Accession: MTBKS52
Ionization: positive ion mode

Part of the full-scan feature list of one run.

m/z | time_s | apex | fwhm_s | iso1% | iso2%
139.005 | 76 | 3.7e1 | 9 | - | -
365.107 | 77 | 5.1e1 | 5 | - | -
589.073 | 77 | 1.9e1 | 8 | - | -
514.129 | 78 | 5.2e1 | 2 | - | -
111.009 | 78 | 1.5e1 | 3 | - | -
141.964 | 79 | 2.3e1 | 7 | - | -
396.034 | 79 | 2.0e1 | 5 | - | -
128.956 | 79 | 1.7e1 | 3 | - | -
101.023 | 79 | 1.5e1 | 3 | - | -
152.058 | 79 | 6.2e1 | 5 | - | -
217.131 | 80 | 5.0e1 | 3 | - | -
161.095 | 80 | 4.8e1 | 5 | - | -
112.052 | 80 | 4.5e1 | 2 | - | -
356.152 | 80 | 3.9e1 | 3 | - | -
133.060 | 80 | 1.9e1 | 6 | - | -
143.036 | 80 | 1.6e1 | 3 | - | -
146.094 | 80 | 7.0e1 | 2 | - | -
136.063 | 80 | 5.8e1 | 3 | - | -
124.042 | 80 | 4.1e1 | 2 | - | -
111.013 | 81 | 2.5e1 | 4 | - | -
437.983 | 81 | 2.5e1 | 11 | - | -
128.953 | 81 | 2.3e1 | 9 | - | -
263.957 | 81 | 2.1e1 | 3 | - | -
438.992 | 82 | 1.8e1 | 8 | - | -
158.961 | 82 | 2.1e1 | 5 | - | -
130.970 | 83 | 1.7e1 | 8 | - | -
141.960 | 83 | 3.3e1 | 6 | - | -
391.982 | 84 | 1.7e1 | 4 | - | -
261.059 | 85 | 4.1e1 | 8 | - | -
189.041 | 85 | 2.3e1 | 5 | - | -
148.061 | 85 | 3.3e1 | 5 | - | -
433.984 | 85 | 1.6e1 | 4 | - | -
365.103 | 86 | 2.6e1 | 14 | - | -
269.974 | 86 | 2.1e1 | 4 | - | -
151.065 | 86 | 1.6e1 | 4 | - | -
104.054 | 86 | 4.7e1 | 6 | - | -
158.964 | 87 | 2.4e1 | 5 | - | -
451.997 | 87 | 2.0e1 | 4 | - | -
175.027 | 87 | 2.1e1 | 7 | - | -
453.973 | 88 | 2.0e1 | 6 | - | -
450.989 | 89 | 4.4e1 | 4 | - | -
320.147 | 89 | 1.7e1 | 5 | - | -
462.982 | 89 | 3.5e1 | 4 | - | -
123.007 | 89 | 1.6e1 | 5 | - | -
449.977 | 90 | 6.9e1 | 4 | - | -
113.026 | 90 | 6.7e1 | 4 | - | -
405.989 | 90 | 6.2e1 | 4 | - | -
143.035 | 90 | 5.2e1 | 5 | - | -
141.020 | 90 | 5.0e1 | 6 | - | -
125.024 | 90 | 4.8e1 | 5 | - | -
222.065 | 90 | 3.8e1 | 5 | - | -
452.992 | 90 | 3.5e1 | 7 | - | -
247.131 | 90 | 3.2e1 | 5 | - | -
451.991 | 90 | 2.3e1 | 3 | - | -
244.994 | 90 | 2.1e1 | 3 | - | -
431.946 | 90 | 1.9e1 | 4 | - | -
682.923 | 90 | 2.4e1 | 4 | - | -
447.976 | 90 | 1.6e1 | 4 | - | -
157.015 | 91 | 6.3e1 | 7 | - | -
148.064 | 91 | 3.5e1 | 9 | - | -
431.952 | 91 | 2.4e1 | 4 | - | -
147.032 | 91 | 4.8e1 | 4 | - | -
381.086 | 91 | 4.5e1 | 7 | - | -
409.027 | 91 | 4.4e1 | 3 | - | -
189.125 | 91 | 2.9e1 | 4 | - | -
420.972 | 91 | 2.4e1 | 5 | - | -
436.988 | 91 | 2.2e1 | 4 | - | -
382.023 | 91 | 2.1e1 | 4 | - | -
485.033 | 91 | 1.5e1 | 6 | - | -
407.036 | 92 | 5.6e1 | 3 | - | -
406.155 | 92 | 4.2e1 | 4 | - | -
335.945 | 92 | 2.9e1 | 7 | - | -
263.966 | 92 | 2.6e1 | 5 | - | -
287.975 | 92 | 2.4e1 | 8 | - | -
229.159 | 93 | 6.6e1 | 6 | - | -
673.186 | 93 | 6.5e1 | 4 | - | -
674.175 | 93 | 2.0e1 | 3 | - | -
187.109 | 93 | 1.9e1 | 5 | - | -
229.155 | 94 | 4.7e1 | 5 | - | -
201.961 | 94 | 2.4e1 | 3 | - | -
113.034 | 94 | 1.6e1 | 4 | - | -
113.962 | 95 | 2.1e1 | 5 | - | -
188.094 | 95 | 1.6e1 | 3 | - | -
104.107 | 96 | 2.5e1 | 6 | - | -
143.961 | 96 | 1.6e1 | 5 | - | -
148.060 | 96 | 1.5e1 | 5 | - | -
346.130 | 97 | 1.7e1 | 5 | - | -
246.146 | 97 | 1.7e1 | 6 | - | -
166.066 | 99 | 3.0e1 | 7 | - | -
128.953 | 99 | 3.4e1 | 17 | - | -
113.966 | 99 | 3.0e1 | 9 | - | -
261.060 | 100 | 2.4e1 | 7 | - | -
143.963 | 101 | 2.2e1 | 4 | - | -
365.107 | 101 | 1.6e1 | 3 | - | -
145.931 | 102 | 1.7e1 | 4 | - | -
104.107 | 105 | 1.7e1 | 5 | - | -
141.962 | 105 | 5.8e1 | 25 | - | -
128.956 | 107 | 3.1e1 | 4 | - | -
143.963 | 107 | 1.6e1 | 7 | - | -
121.067 | 109 | 2.8e1 | 6 | - | -
261.071 | 109 | 2.5e1 | 5 | - | -
278.570 | 109 | 1.8e1 | 3 | - | -
130.051 | 109 | 7.8e1 | 4 | - | -
323.086 | 109 | 7.5e1 | 3 | - | -
696.087 | 109 | 6.1e1 | 3 | - | -
113.965 | 110 | 3.0e1 | 8 | - | -
139.007 | 110 | 1.5e1 | 5 | - | -
113.037 | 111 | 8.0e1 | 3 | - | -
297.095 | 111 | 1.8e1 | 6 | - | -
830.289 | 112 | 1.9e1 | 6 | - | -
205.125 | 112 | 2.8e1 | 4 | - | -
217.959 | 112 | 2.7e1 | 5 | - | -
184.086 | 112 | 1.6e1 | 5 | - | -
119.050 | 113 | 5.9e1 | 4 | 12 | -
666.072 | 113 | 5.7e1 | 3 | - | -
319.989 | 113 | 1.7e1 | 4 | - | -
166.061 | 113 | 8.3e1 | 5 | - | -
259.045 | 113 | 7.4e1 | 6 | - | -
152.059 | 113 | 7.3e1 | 4 | - | -
289.975 | 113 | 6.3e1 | 5 | - | -
408.004 | 113 | 6.2e1 | 5 | - | -
241.154 | 113 | 5.4e1 | 8 | - | -
298.567 | 113 | 3.9e1 | 4 | - | -
269.162 | 114 | 8.5e1 | 4 | - | -
538.133 | 114 | 4.5e1 | 8 | - | -
616.179 | 114 | 2.3e1 | 4 | - | -
275.020 | 114 | 3.1e1 | 8 | - | -
159.032 | 114 | 2.2e1 | 6 | - | -
205.037 | 116 | 3.3e1 | 8 | - | -
169.014 | 116 | 1.9e1 | 4 | - | -
241.160 | 118 | 4.7e1 | 5 | - | -
914.314 | 119 | 3.5e1 | 3 | 34 | -
247.135 | 119 | 4.1e1 | 4 | - | -
121.065 | 119 | 2.2e1 | 4 | - | -
311.130 | 120 | 2.9e1 | 5 | - | -
702.133 | 121 | 3.3e1 | 3 | - | -
288.205 | 122 | 2.5e1 | 7 | - | -
258.148 | 122 | 4.9e1 | 4 | - | -
116.073 | 122 | 4.5e1 | 4 | - | -
284.102 | 123 | 8.3e1 | 3 | - | -
186.079 | 123 | 1.7e1 | 5 | - | -
239.106 | 125 | 2.3e1 | 2 | - | -
260.165 | 126 | 2.6e1 | 4 | - | -
171.117 | 126 | 1.7e1 | 3 | - | -
261.149 | 126 | 6.1e1 | 4 | - | -
241.160 | 126 | 3.4e1 | 5 | - | -
246.144 | 127 | 4.3e1 | 2 | - | -
184.064 | 127 | 3.1e1 | 5 | - | -
123.046 | 128 | 1.6e1 | 5 | - | -
156.035 | 129 | 1.8e1 | 3 | - | -
422.111 | 129 | 2.3e1 | 3 | - | -
130.970 | 130 | 4.5e1 | 11 | - | -
481.109 | 131 | 4.1e1 | 4 | - | -
574.130 | 131 | 2.0e1 | 5 | - | -
366.137 | 131 | 1.7e1 | 3 | - | -
221.094 | 132 | 3.8e1 | 3 | - | -
203.085 | 132 | 3.5e1 | 3 | - | -
173.083 | 133 | 1.7e1 | 4 | - | -
150.058 | 133 | 2.9e1 | 4 | - | -
158.963 | 135 | 8.4e1 | 21 | - | -
111.021 | 135 | 2.3e1 | 13 | - | -
476.245 | 135 | 1.6e1 | 3 | - | -
203.141 | 136 | 7.1e1 | 3 | - | -
491.208 | 136 | 4.0e1 | 5 | - | -
160.077 | 136 | 5.0e1 | 5 | - | -
351.108 | 136 | 2.9e1 | 3 | - | -
181.069 | 138 | 4.1e1 | 2 | - | -
239.106 | 138 | 3.1e1 | 4 | - | -
140.050 | 138 | 1.8e1 | 4 | - | -
130.968 | 139 | 5.2e1 | 10 | - | -
286.145 | 139 | 4.5e1 | 6 | - | -
189.126 | 139 | 6.8e1 | 3 | - | -
128.954 | 140 | 4.7e1 | 18 | - | -
388.222 | 140 | 4.6e1 | 3 | - | -
308.128 | 140 | 1.7e1 | 4 | - | -
243.049 | 140 | 1.7e1 | 3 | - | -
283.133 | 141 | 6.4e1 | 2 | - | -
186.958 | 141 | 2.6e1 | 11 | - | -
139.035 | 141 | 2.4e1 | 4 | - | -
376.177 | 142 | 2.4e1 | 7 | - | -
215.143 | 144 | 3.9e1 | 6 | - | -
130.971 | 145 | 4.4e1 | 3 | - | -
459.209 | 145 | 3.6e1 | 5 | - | -
162.027 | 145 | 1.7e1 | 3 | - | -
179.050 | 145 | 3.8e1 | 3 | - | -
535.126 | 145 | 3.2e1 | 3 | - | -
169.053 | 146 | 3.0e1 | 4 | - | -
281.118 | 147 | 3.5e1 | 3 | - | -
389.208 | 147 | 2.3e1 | 3 | - | -
138.058 | 148 | 1.7e1 | 3 | - | -
338.107 | 149 | 1.9e1 | 3 | - | -
116.071 | 150 | 4.4e1 | 3 | - | -
279.105 | 151 | 5.0e1 | 4 | - | -
219.973 | 151 | 4.9e1 | 4 | - | -
171.028 | 151 | 2.9e1 | 3 | - | -
215.145 | 151 | 2.3e1 | 5 | - | -
320.174 | 151 | 2.2e1 | 6 | - | -
318.175 | 152 | 2.9e1 | 3 | - | -
149.062 | 153 | 6.9e1 | 3 | 19 | -
107.049 | 153 | 3.4e1 | 3 | - | -
